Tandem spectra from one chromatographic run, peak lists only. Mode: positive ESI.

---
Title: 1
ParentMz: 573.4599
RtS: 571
m_z: [77.0381, 95.0870, 97.0665, 101.0601, 123.0484, 125.0732, 163.1112, 171.1197, 186.1168, 193.1215, 194.1276, 207.0995, 208.1067, 217.1313, 222.1574, 227.2037, 231.0727, 232.8470, 233.1189, 234.0702, 234.1237, 235.1268, 242.1798, 251.1299, 251.1875, 261.1519, 262.1536, 263.1649, 285.1385, 287.1657, 289.1812, 291.1992, 292.2013, 483.2380, 571.4438, 573.4587]
i: [2, 3, 2, 2, 2, 2, 2, 2, 2, 3, 2, 2, 2, 2, 2, 7, 2, 2, 100, 3, 19, 3, 2, 8, 2, 8, 3, 10, 2, 2, 3, 12, 5, 2, 3, 35]

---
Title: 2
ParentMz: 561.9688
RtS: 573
m_z: [97.1049, 117.0927, 119.0912, 125.1372, 215.1335, 215.1666, 261.0802, 262.2657, 365.2578, 372.2555, 389.2618, 487.3479, 545.3821, 559.4035, 559.4489, 559.4905, 559.5261]
i: [58, 75, 32, 31, 48, 32, 33, 34, 37, 46, 84, 42, 30, 100, 37, 30, 89]

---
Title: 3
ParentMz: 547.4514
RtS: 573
m_z: [263.1702, 264.1738, 265.1759, 547.4493]
i: [100, 20, 3, 12]

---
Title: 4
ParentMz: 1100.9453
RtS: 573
m_z: [87.0475, 97.1029, 98.1099, 99.0721, 111.1194, 113.1388, 115.0566, 115.0780, 117.0940, 117.1596, 127.1514, 141.1670, 147.0169, 155.1849, 169.1974, 175.1392, 183.2159, 197.2313, 233.1801, 253.2966, 254.2989, 269.2953, 301.1873, 311.3406, 312.3449, 314.3445, 369.3818, 370.3885, 372.4060, 425.3264, 427.4229, 429.8190, 671.5565, 729.5159, 956.6822, 1100.9462]
i: [10, 26, 16, 12, 11, 11, 15, 11, 32, 15, 37, 34, 11, 23, 16, 14, 40, 38, 31, 87, 22, 21, 11, 100, 20, 12, 100, 52, 11, 14, 21, 11, 12, 13, 10, 92]

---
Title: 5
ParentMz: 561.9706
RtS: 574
m_z: [111.1221, 141.1677, 195.8588, 235.1374, 247.2093, 295.1597, 310.3167, 373.2564, 409.2709, 429.2940, 431.3092, 487.3400, 488.3324, 505.3541, 507.4538, 509.4537, 541.4245, 553.4750, 559.3246, 559.4028, 559.4593, 559.5329, 559.9018]
i: [55, 31, 33, 40, 30, 41, 46, 45, 37, 30, 56, 79, 39, 49, 46, 34, 33, 38, 46, 100, 37, 49, 30]

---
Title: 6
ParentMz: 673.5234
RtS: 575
m_z: [137.0575, 147.1235, 155.0266, 165.1022, 177.0949, 221.1290, 227.2068, 228.2114, 279.1917, 283.2726, 289.1782, 297.2941, 331.1580, 333.1788, 334.1831, 346.2590, 347.2291, 359.2300, 361.2178, 361.2462, 362.2506, 363.2261, 385.2459, 386.2546, 388.2359, 389.2458, 390.2459, 414.2744, 443.3681, 461.3757, 613.5824, 641.4272, 670.4693, 670.5266, 671.5319, 673.5240]
i: [6, 6, 5, 5, 11, 5, 34, 16, 9, 8, 6, 5, 7, 18, 10, 5, 5, 5, 9, 11, 12, 9, 9, 8, 7, 20, 8, 7, 10, 7, 5, 5, 6, 8, 21, 100]

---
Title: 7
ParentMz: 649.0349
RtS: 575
m_z: [101.0756, 111.1242, 133.0992, 135.0875, 171.1040, 175.1233, 181.0791, 183.1080, 191.0806, 193.0887, 199.1754, 205.0471, 205.1669, 226.0752, 291.1707, 295.2629, 297.2960, 305.1859, 321.1993, 334.2160, 335.1958, 343.2365, 353.1703, 361.2078, 361.2471, 363.2269, 364.2217, 367.2388, 368.2492, 395.3725, 503.4052, 622.4930, 622.9989, 645.5198, 646.5184, 647.5062]
i: [14, 7, 8, 7, 8, 7, 7, 7, 7, 7, 7, 8, 8, 8, 7, 10, 9, 8, 9, 10, 7, 10, 7, 12, 22, 20, 7, 8, 9, 7, 7, 20, 12, 15, 12, 100]

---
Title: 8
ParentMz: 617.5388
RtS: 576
m_z: [85.1036, 97.1048, 111.1219, 115.0787, 117.0960, 127.1536, 155.1847, 169.1996, 183.1101, 183.2178, 197.2304, 233.1836, 253.2980, 254.3017, 311.3453, 312.3465, 319.1931, 333.2155, 369.3868, 371.2549, 373.2704, 425.3434, 429.2982, 431.3120, 483.3787, 487.3416, 488.3376, 489.3464, 505.3617, 539.4436, 563.3976, 565.5007, 567.4747]
i: [40, 25, 41, 22, 72, 54, 45, 52, 22, 47, 27, 38, 37, 30, 62, 22, 35, 25, 100, 24, 75, 23, 63, 25, 23, 33, 31, 30, 40, 33, 65, 40, 27]

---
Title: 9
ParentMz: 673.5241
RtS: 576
m_z: [109.0997, 111.0848, 126.0732, 165.0966, 183.1492, 195.1107, 227.2094, 228.2127, 261.1526, 283.2690, 333.1840, 334.1811, 335.1895, 347.2339, 359.2342, 361.2166, 361.2482, 362.2491, 377.2408, 385.2487, 386.2574, 387.2491, 389.2448, 390.2514, 401.2373, 431.3063, 443.3407, 515.4240, 535.4528, 553.4478, 617.4948, 623.9478, 670.5318, 671.4351, 671.5430, 673.5256]
i: [10, 12, 10, 10, 10, 13, 66, 17, 15, 10, 71, 16, 14, 18, 20, 16, 28, 22, 16, 29, 26, 17, 39, 14, 10, 13, 15, 11, 12, 11, 13, 11, 26, 13, 37, 100]

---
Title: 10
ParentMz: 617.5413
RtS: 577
m_z: [85.1047, 111.1218, 115.0813, 117.0964, 141.1701, 155.1847, 169.2024, 175.1408, 233.1839, 253.3010, 255.1690, 311.3434, 315.2283, 331.1971, 333.2176, 347.2355, 369.3867, 370.3902, 371.2552, 373.2733, 389.2650, 429.3029, 430.3028, 431.3198, 447.3124, 467.3955, 487.3461, 505.3535, 525.4305, 563.3995, 565.5037, 583.4775, 615.4851]
i: [34, 40, 29, 100, 28, 33, 22, 53, 47, 65, 25, 67, 23, 31, 33, 51, 67, 33, 22, 26, 28, 72, 46, 28, 27, 21, 48, 32, 26, 51, 30, 25, 26]

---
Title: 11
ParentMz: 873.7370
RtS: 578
m_z: [85.1040, 87.0484, 109.1088, 137.0933, 176.1251, 187.1223, 197.1502, 198.0292, 227.2104, 251.1398, 253.3099, 255.1702, 283.2766, 291.2227, 311.3098, 337.2181, 419.2862, 424.2882, 429.2745, 459.3061, 503.3185, 547.3367, 557.4401, 585.3753, 586.4666, 587.3752, 594.4705, 595.4080, 613.4238, 615.4489, 622.9752, 761.0233, 870.6461, 871.6603, 871.6973, 873.7364]
i: [3, 3, 2, 2, 2, 3, 3, 3, 2, 3, 2, 2, 4, 3, 4, 3, 2, 2, 2, 3, 2, 3, 2, 3, 2, 3, 2, 2, 2, 3, 2, 2, 4, 10, 6, 100]

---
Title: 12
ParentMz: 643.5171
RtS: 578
m_z: [85.1047, 87.0466, 135.1188, 149.1194, 151.1178, 154.1242, 179.1136, 189.1204, 209.0828, 215.1600, 233.1808, 235.1398, 241.1731, 243.2000, 305.0668, 305.2408, 315.1490, 317.1859, 318.1908, 331.1999, 333.1718, 333.2125, 334.2265, 347.2317, 348.2361, 357.2425, 359.2743, 361.2520, 385.1963, 511.2818, 584.5872, 640.4488, 641.2310, 641.4860, 641.5493, 643.5186]
i: [8, 7, 7, 7, 7, 8, 7, 7, 7, 7, 9, 14, 7, 7, 7, 7, 10, 100, 14, 11, 7, 9, 12, 8, 9, 7, 15, 12, 12, 8, 7, 13, 10, 13, 15, 62]

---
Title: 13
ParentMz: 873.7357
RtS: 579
m_z: [101.0759, 109.1084, 117.0934, 151.0932, 209.1613, 249.1186, 254.3007, 261.2307, 263.2819, 283.2752, 307.2708, 308.1702, 311.3448, 313.3519, 370.3857, 398.9337, 431.3687, 435.3355, 465.1743, 483.3453, 540.4607, 562.4726, 585.3478, 615.4430, 615.4756, 747.5680, 831.1241, 850.1086, 853.6484, 869.6957, 869.7756, 870.6511, 870.7886, 871.6781, 871.8110, 873.7349]
i: [2, 2, 2, 1, 2, 1, 1, 1, 1, 1, 2, 2, 3, 2, 1, 2, 2, 1, 1, 1, 1, 1, 2, 2, 1, 1, 2, 1, 2, 2, 1, 3, 2, 5, 1, 100]

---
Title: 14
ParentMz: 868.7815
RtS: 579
m_z: [97.1048, 113.1378, 117.0963, 141.1705, 155.1859, 167.1867, 169.2010, 183.2174, 184.2216, 197.2333, 207.1501, 209.1188, 211.2505, 214.1766, 227.2110, 229.1593, 233.1823, 235.1871, 245.1946, 253.2988, 255.2410, 256.2496, 269.2546, 283.2790, 311.3029, 311.3422, 312.3423, 369.3885, 370.3883, 583.4488, 615.4657, 801.6277, 864.6529, 865.6349, 866.7711, 868.7844]
i: [29, 47, 67, 40, 50, 23, 32, 45, 22, 48, 28, 27, 38, 22, 54, 26, 47, 21, 23, 98, 23, 22, 29, 22, 34, 69, 29, 95, 44, 28, 35, 23, 21, 26, 25, 100]

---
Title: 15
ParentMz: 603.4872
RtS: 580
m_z: [95.0542, 109.0627, 117.1025, 119.0761, 130.0830, 139.1156, 151.0810, 151.1152, 172.9861, 179.0948, 179.1588, 184.1241, 202.0965, 259.9898, 260.9251, 261.1558, 261.2285, 262.1609, 262.3280, 263.1716, 264.1774, 277.1114, 283.2791, 289.1892, 295.1791, 296.9061, 310.3075, 345.2142, 347.2348, 348.2393, 403.3091, 541.2573, 541.4423, 546.4868, 601.4223, 601.5008]
i: [3, 4, 3, 3, 3, 3, 3, 5, 3, 3, 3, 3, 3, 3, 3, 100, 2, 19, 2, 39, 7, 3, 4, 6, 4, 3, 4, 4, 37, 3, 3, 3, 3, 3, 3, 38]

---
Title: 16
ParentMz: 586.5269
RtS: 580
m_z: [583.5161, 584.5199, 586.5273]
i: [100, 88, 2]

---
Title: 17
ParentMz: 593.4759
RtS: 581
m_z: [87.0467, 97.0698, 109.1025, 117.1011, 123.1219, 181.0917, 183.1072, 193.0896, 211.1452, 217.1661, 227.2018, 264.1671, 269.2574, 283.2772, 292.2141, 310.3229, 363.2023, 371.2527, 420.2295, 455.3023, 505.3651, 506.3683, 563.3993, 564.4120, 591.4872, 593.4741]
i: [4, 5, 4, 6, 4, 4, 4, 4, 5, 4, 4, 4, 5, 8, 4, 6, 4, 5, 4, 4, 6, 5, 6, 5, 25, 100]

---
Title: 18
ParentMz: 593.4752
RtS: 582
m_z: [95.0874, 97.1065, 115.0814, 117.0930, 123.0444, 123.1261, 153.0975, 233.1619, 255.2435, 256.1989, 269.2957, 273.1759, 283.2728, 294.1397, 295.1624, 307.1960, 309.2308, 310.3229, 353.1727, 372.2679, 431.3162, 437.2835, 467.3853, 535.4622, 545.4033, 574.3096, 583.4854, 591.4136, 591.4874, 593.4736]
i: [4, 8, 4, 6, 5, 5, 4, 4, 9, 5, 4, 5, 7, 4, 5, 6, 5, 11, 6, 4, 4, 5, 5, 8, 4, 4, 5, 5, 27, 100]

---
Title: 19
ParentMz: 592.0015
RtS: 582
m_z: [101.0665, 101.0885, 102.1042, 127.1067, 127.1516, 169.1962, 177.0938, 225.1141, 233.1286, 283.2754, 291.2059, 311.3496, 331.2396, 332.2407, 371.2540, 389.2664, 389.3232, 429.2969, 447.3054, 465.2695, 483.4068, 533.2861, 546.3882, 563.3934, 588.5715, 589.4780, 590.4639]
i: [35, 32, 34, 36, 38, 33, 34, 34, 38, 41, 43, 39, 45, 70, 43, 34, 35, 100, 39, 40, 33, 34, 40, 95, 36, 34, 47]

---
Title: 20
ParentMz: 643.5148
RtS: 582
m_z: [89.0630, 109.0735, 111.0916, 117.0975, 123.0886, 123.1195, 131.0388, 137.0704, 181.0888, 205.2012, 217.1311, 241.2134, 243.2995, 249.1210, 261.1571, 277.1897, 301.1526, 302.1544, 307.2065, 317.1857, 318.1882, 319.1895, 335.1962, 347.2334, 348.2328, 357.2211, 358.2205, 361.2481, 385.2414, 389.2525, 427.3665, 640.5336, 641.2667, 641.4941, 641.5522, 643.5178]
i: [5, 5, 5, 5, 5, 5, 4, 4, 5, 5, 5, 5, 5, 6, 4, 7, 14, 5, 5, 100, 26, 9, 6, 11, 6, 8, 5, 16, 5, 6, 5, 5, 5, 7, 7, 31]

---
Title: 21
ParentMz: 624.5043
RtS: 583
m_z: [622.4973, 622.9984]
i: [100, 70]

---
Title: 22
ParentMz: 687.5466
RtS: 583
m_z: [155.1124, 173.9962, 277.1847, 313.2114, 319.1955, 319.2422, 345.2197, 347.1970, 347.2306, 361.2433, 371.2512, 375.2271, 377.2392, 389.2509, 401.2471, 403.2162, 403.2610, 404.2688, 409.7825, 429.2650, 429.3025, 431.2953, 432.2987, 458.3323, 506.3587, 561.4713, 562.4709, 571.4554, 683.5521, 685.4631, 685.5244, 685.5651, 687.5488]
i: [16, 17, 16, 22, 15, 20, 38, 14, 15, 22, 15, 22, 24, 36, 19, 20, 79, 25, 21, 17, 26, 65, 23, 16, 14, 22, 19, 16, 15, 33, 75, 42, 100]

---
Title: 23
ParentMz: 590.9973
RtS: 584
m_z: [117.0958, 139.0970, 139.1275, 189.0973, 207.1275, 207.1475, 232.0859, 233.1225, 256.1320, 256.2436, 281.1443, 283.2762, 284.2792, 291.2027, 303.2134, 306.2230, 310.3298, 331.2378, 332.2358, 467.3768, 487.3495, 505.3578, 525.4472, 545.3729, 563.4011, 588.5768, 589.4494]
i: [100, 29, 34, 29, 30, 32, 33, 63, 44, 44, 29, 52, 42, 36, 36, 34, 81, 43, 58, 38, 30, 36, 29, 33, 50, 38, 61]

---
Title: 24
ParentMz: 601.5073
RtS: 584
m_z: [116.0877, 117.1027, 179.1138, 199.1913, 203.1712, 213.2254, 219.1543, 223.1048, 228.1422, 253.2241, 261.1577, 262.1278, 262.1613, 263.1693, 264.1425, 275.1747, 276.1783, 289.1912, 291.2035, 303.2090, 315.1686, 317.1851, 319.2051, 323.1791, 329.1746, 333.2172, 345.2246, 347.2337, 348.2454, 429.2322, 483.2825, 501.4221, 532.5231, 598.4203, 599.4926, 601.5032]
i: [8, 7, 7, 6, 7, 6, 8, 6, 6, 7, 100, 10, 17, 42, 6, 49, 14, 32, 8, 7, 9, 13, 6, 9, 6, 7, 6, 33, 7, 6, 6, 6, 6, 9, 7, 47]

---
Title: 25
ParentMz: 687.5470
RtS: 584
m_z: [117.0996, 123.0438, 175.1434, 221.1629, 309.2914, 313.2145, 333.1841, 345.2082, 359.2377, 361.2555, 373.2165, 377.2481, 385.1962, 386.2595, 399.1810, 403.2647, 404.2757, 429.2693, 431.2940, 432.3010, 439.3141, 445.2949, 467.8376, 483.0265, 487.4300, 547.4575, 561.4686, 622.4927, 627.6206, 631.4643, 684.5659, 685.4629, 685.5262, 685.5734, 685.6797, 687.5455]
i: [19, 12, 14, 12, 15, 16, 12, 24, 11, 12, 14, 11, 15, 17, 12, 39, 17, 20, 74, 22, 13, 11, 12, 11, 12, 15, 39, 20, 11, 13, 22, 55, 23, 27, 14, 100]

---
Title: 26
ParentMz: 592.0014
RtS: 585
m_z: [87.0468, 91.0608, 101.0767, 111.1234, 123.0499, 141.0938, 153.0954, 158.9784, 163.1180, 169.2001, 195.1021, 282.2010, 283.2746, 284.2701, 305.0363, 310.3200, 311.3375, 429.3042, 431.3065, 470.4222, 483.3878, 487.3492, 489.3605, 505.3506, 563.3950, 564.4014, 589.4621, 590.4702]
i: [46, 51, 48, 63, 52, 43, 48, 46, 42, 58, 47, 45, 88, 72, 46, 61, 81, 94, 58, 45, 72, 60, 46, 82, 100, 68, 51, 60]

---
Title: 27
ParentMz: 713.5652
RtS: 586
m_z: [99.0488, 109.0048, 123.0866, 127.1166, 159.0839, 165.1380, 182.1304, 193.1254, 211.1830, 249.2033, 255.2791, 261.1351, 266.1633, 283.2752, 291.9863, 295.0877, 324.3551, 377.3308, 380.2727, 387.2486, 400.2314, 401.2478, 401.4131, 402.2529, 403.2607, 429.2779, 430.2848, 431.2972, 432.2969, 437.2469, 449.1329, 457.3021, 640.6127, 711.5587, 711.6661, 713.5646]
i: [5, 5, 6, 7, 5, 6, 6, 5, 5, 7, 6, 6, 5, 6, 5, 5, 5, 6, 7, 6, 6, 100, 5, 24, 10, 8, 12, 33, 6, 5, 5, 5, 6, 6, 6, 62]

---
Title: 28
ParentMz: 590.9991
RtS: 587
m_z: [85.1062, 97.1062, 111.1171, 175.1055, 195.1086, 283.2757, 284.2771, 311.3418, 313.2115, 369.3858, 370.3913, 371.2596, 429.2984, 431.3091, 445.2959, 484.3942, 554.4683, 563.4016, 564.4024, 588.5025, 588.5740, 589.3786, 589.4661]
i: [28, 31, 31, 25, 36, 100, 28, 29, 26, 42, 29, 25, 34, 25, 25, 27, 30, 70, 46, 26, 50, 37, 32]

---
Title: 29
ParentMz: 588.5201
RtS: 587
m_z: [85.1009, 111.1228, 113.1367, 117.0963, 124.0918, 133.0921, 135.1100, 155.1202, 253.2973, 254.2906, 263.1667, 266.1245, 277.1935, 283.2771, 284.2774, 287.1630, 291.2069, 303.2056, 311.3444, 312.3492, 329.2310, 337.0153, 369.3844, 371.2610, 431.3200, 447.3120, 523.2862, 545.4014, 563.3921, 565.4979, 585.5310]
i: [35, 44, 53, 35, 36, 38, 36, 37, 44, 37, 42, 38, 48, 100, 77, 36, 88, 36, 40, 50, 55, 34, 36, 66, 78, 67, 35, 39, 98, 47, 36]

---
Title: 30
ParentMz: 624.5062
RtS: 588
m_z: [622.4988, 623.0007, 624.5049]
i: [100, 78, 2]

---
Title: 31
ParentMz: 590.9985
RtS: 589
m_z: [86.1092, 111.1212, 117.0957, 125.1367, 227.2094, 233.1831, 253.3010, 263.1726, 283.2751, 292.2057, 310.3324, 313.2063, 369.3848, 373.2655, 389.2657, 431.3231, 447.3098, 487.3427, 488.3485, 505.3645, 561.3973, 563.4072, 564.4042, 565.4996, 588.4879, 588.5790, 589.3825, 589.4471, 589.4934]
i: [38, 93, 53, 42, 39, 43, 43, 38, 91, 37, 41, 41, 53, 73, 62, 53, 64, 52, 56, 44, 43, 100, 55, 71, 53, 58, 39, 41, 60]

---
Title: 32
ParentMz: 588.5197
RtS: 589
m_z: [85.1064, 86.1000, 113.1401, 115.0812, 117.0968, 125.1055, 159.1644, 253.3029, 255.1693, 263.1757, 283.2738, 284.2827, 311.1503, 369.3899, 371.2567, 372.2536, 389.2727, 429.3006, 447.3098, 487.3441, 489.3664, 511.4175, 525.4315, 563.4001, 564.3995, 585.4670, 586.4723]
i: [62, 23, 24, 22, 65, 22, 22, 45, 25, 28, 100, 34, 22, 24, 25, 28, 22, 56, 22, 47, 35, 24, 25, 84, 39, 25, 27]

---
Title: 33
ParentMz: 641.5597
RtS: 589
m_z: [109.0673, 121.1150, 149.1005, 161.1024, 164.0912, 171.0513, 182.1252, 190.0328, 193.1366, 197.0905, 201.1331, 211.1080, 211.1485, 233.0882, 235.0404, 259.1824, 279.0952, 283.2745, 285.1395, 311.1889, 312.3141, 313.1417, 323.2086, 326.0540, 327.1545, 327.2085, 331.2057, 333.1766, 340.1925, 345.2107, 347.2254, 387.2680, 453.1554, 638.6389, 639.5411, 641.5614]
i: [2, 2, 3, 2, 2, 2, 2, 2, 2, 2, 2, 3, 2, 3, 2, 2, 2, 3, 2, 2, 2, 2, 2, 2, 2, 5, 2, 2, 2, 5, 2, 2, 2, 2, 13, 100]

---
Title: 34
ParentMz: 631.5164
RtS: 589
m_z: [85.1050, 91.0581, 127.1205, 134.1188, 141.0962, 151.0807, 157.0635, 177.0202, 181.0893, 193.1698, 209.0914, 209.1277, 210.0871, 255.2422, 256.2443, 281.2694, 283.2766, 293.1844, 296.2112, 311.1749, 317.1880, 319.2002, 345.2246, 345.2537, 347.2343, 348.2384, 349.2379, 412.3861, 475.4638, 572.1800, 602.5162, 617.4288, 629.5054, 629.5820, 630.0062, 631.5192]
i: [3, 2, 3, 2, 3, 3, 3, 3, 3, 3, 4, 3, 2, 5, 3, 4, 4, 3, 3, 3, 6, 18, 6, 13, 100, 31, 5, 3, 3, 3, 3, 3, 7, 6, 3, 27]

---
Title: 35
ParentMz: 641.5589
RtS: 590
m_z: [110.0822, 124.0915, 139.1181, 149.1050, 152.1184, 163.0846, 167.1117, 179.1537, 197.1245, 216.1809, 217.2128, 283.2711, 284.8260, 299.1729, 311.3058, 317.1934, 319.2244, 319.2895, 327.2061, 329.2234, 330.2321, 331.2263, 333.2266, 347.2417, 359.2330, 365.2124, 381.1618, 387.2591, 487.3384, 582.3795, 617.4270, 619.5864, 632.9376, 638.5642, 639.5387, 641.5596]
i: [1, 1, 1, 1, 1, 1, 1, 1, 2, 1, 1, 1, 1, 1, 1, 1, 1, 1, 2, 3, 1, 2, 1, 1, 1, 1, 1, 1, 1, 1, 1, 1, 1, 1, 2, 100]

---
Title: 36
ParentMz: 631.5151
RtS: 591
m_z: [101.0785, 107.0878, 111.0853, 165.1614, 171.1212, 194.0976, 197.0860, 209.0868, 225.1380, 266.2018, 269.1472, 275.1758, 283.2759, 317.1871, 318.1876, 319.2013, 320.2050, 323.1714, 323.2112, 333.2174, 345.2156, 345.2533, 346.2569, 347.2346, 348.2344, 371.2772, 407.2145, 425.2149, 433.3736, 561.3923, 628.8081, 629.3354, 629.5173, 629.6122, 629.9950, 631.5154]
i: [6, 5, 6, 6, 5, 6, 8, 13, 7, 6, 9, 5, 7, 15, 7, 36, 9, 6, 8, 6, 12, 24, 12, 100, 23, 7, 6, 6, 7, 6, 6, 7, 15, 9, 6, 36]

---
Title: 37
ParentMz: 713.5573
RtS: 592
m_z: [101.0618, 148.1207, 159.1202, 167.1085, 179.0764, 181.0554, 193.1292, 209.1553, 221.1236, 233.1186, 281.1725, 298.1938, 305.1310, 311.3069, 343.2189, 346.2584, 361.2468, 363.2412, 399.2279, 401.2435, 402.2471, 403.2536, 405.2650, 428.2575, 429.2822, 430.2751, 431.2941, 432.2942, 501.3264, 591.5038, 622.4934, 623.0024, 643.5466, 644.5663, 711.5530, 713.5562]
i: [8, 6, 8, 5, 6, 6, 9, 5, 9, 9, 5, 8, 6, 7, 6, 6, 9, 6, 9, 100, 36, 6, 7, 9, 11, 7, 21, 7, 6, 6, 8, 7, 9, 6, 10, 58]

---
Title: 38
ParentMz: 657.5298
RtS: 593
m_z: [95.0887, 138.0645, 151.0802, 179.1418, 189.0604, 233.1824, 262.9058, 313.2903, 315.1684, 316.1675, 317.1834, 317.2674, 318.1865, 319.1779, 331.2243, 343.1942, 345.2125, 345.2489, 347.2321, 357.2154, 359.2238, 360.2338, 361.2456, 371.2273, 387.2290, 399.9425, 451.0211, 622.4904, 622.9943, 623.4929, 623.9968, 653.2447, 654.5524, 655.5201, 655.5564, 657.5286]
i: [4, 4, 4, 4, 4, 4, 4, 4, 12, 5, 100, 5, 29, 4, 4, 6, 7, 5, 9, 7, 6, 6, 4, 5, 4, 4, 4, 13, 10, 10, 6, 4, 5, 7, 8, 35]

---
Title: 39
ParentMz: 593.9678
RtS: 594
m_z: [111.1186, 127.1514, 147.0164, 227.2066, 269.2535, 283.2682, 297.2865, 311.3352, 313.2126, 331.2179, 369.3766, 370.3907, 371.2498, 373.2664, 389.2572, 429.3023, 431.3057, 447.3056, 487.3328, 505.3461, 563.3897, 565.4944, 592.4675, 593.9678]
i: [1, 1, 1, 1, 1, 2, 1, 2, 1, 2, 1, 2, 2, 2, 1, 3, 1, 1, 2, 3, 5, 1, 1, 100]

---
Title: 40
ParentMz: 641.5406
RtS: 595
m_z: [283.2691, 299.1686, 641.5408]
i: [1, 1, 100]

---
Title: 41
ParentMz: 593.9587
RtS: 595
m_z: [117.0921, 253.2920, 273.1657, 297.2750, 311.3311, 368.9618, 369.3758, 371.2412, 373.2623, 389.2588, 429.2836, 430.2877, 431.3004, 447.2982, 448.3055, 487.3330, 505.3372, 526.4124, 555.4227, 563.3805, 564.3817, 565.4812, 566.4957, 568.4785, 593.9592]
i: [1, 1, 1, 1, 1, 1, 1, 1, 1, 2, 3, 2, 1, 1, 1, 2, 1, 1, 1, 4, 1, 1, 1, 1, 100]

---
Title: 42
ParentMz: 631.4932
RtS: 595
m_z: [100.1127, 113.0637, 119.0488, 147.1227, 172.0707, 180.0851, 209.0796, 210.0872, 221.1184, 239.1322, 247.9643, 249.0788, 262.1955, 281.2477, 282.2487, 283.2643, 293.1519, 295.8929, 297.2475, 309.2773, 317.1672, 319.1911, 347.2242, 347.3005, 348.2266, 349.2290, 369.3842, 395.2514, 421.2415, 423.2057, 567.2365, 594.4515, 628.4053, 629.4949, 629.7809, 631.4938]
i: [5, 5, 5, 6, 5, 6, 33, 10, 5, 5, 5, 5, 5, 6, 5, 8, 5, 5, 5, 7, 5, 13, 100, 5, 32, 7, 6, 5, 5, 5, 5, 5, 5, 6, 5, 34]

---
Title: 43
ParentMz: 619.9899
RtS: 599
m_z: [89.0609, 125.9921, 175.1356, 248.9811, 270.0016, 297.8617, 307.0497, 329.9522, 331.9534, 340.8673, 345.7563, 354.6631, 372.2427, 393.9793, 403.8438, 413.9753, 428.8474, 429.2805, 437.1926, 455.9713, 457.9791, 475.9881, 477.9875, 494.0066, 540.0006, 558.0118, 558.0268, 559.0314]
i: [19, 20, 18, 22, 19, 19, 18, 19, 13, 22, 20, 18, 13, 14, 21, 24, 20, 20, 19, 12, 14, 28, 25, 14, 100, 25, 15, 15]

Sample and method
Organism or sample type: Homo sapiens
Acquired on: maXis
Preparation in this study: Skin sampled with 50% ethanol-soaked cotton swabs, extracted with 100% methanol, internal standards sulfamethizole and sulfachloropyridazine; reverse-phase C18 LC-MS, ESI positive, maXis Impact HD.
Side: Right
Clinical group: transplant recipients, chronic illness
Extract: methanol 100%
Method: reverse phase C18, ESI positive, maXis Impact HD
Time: clinic visit
Treatment: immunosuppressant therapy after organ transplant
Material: hand skin swab
Project: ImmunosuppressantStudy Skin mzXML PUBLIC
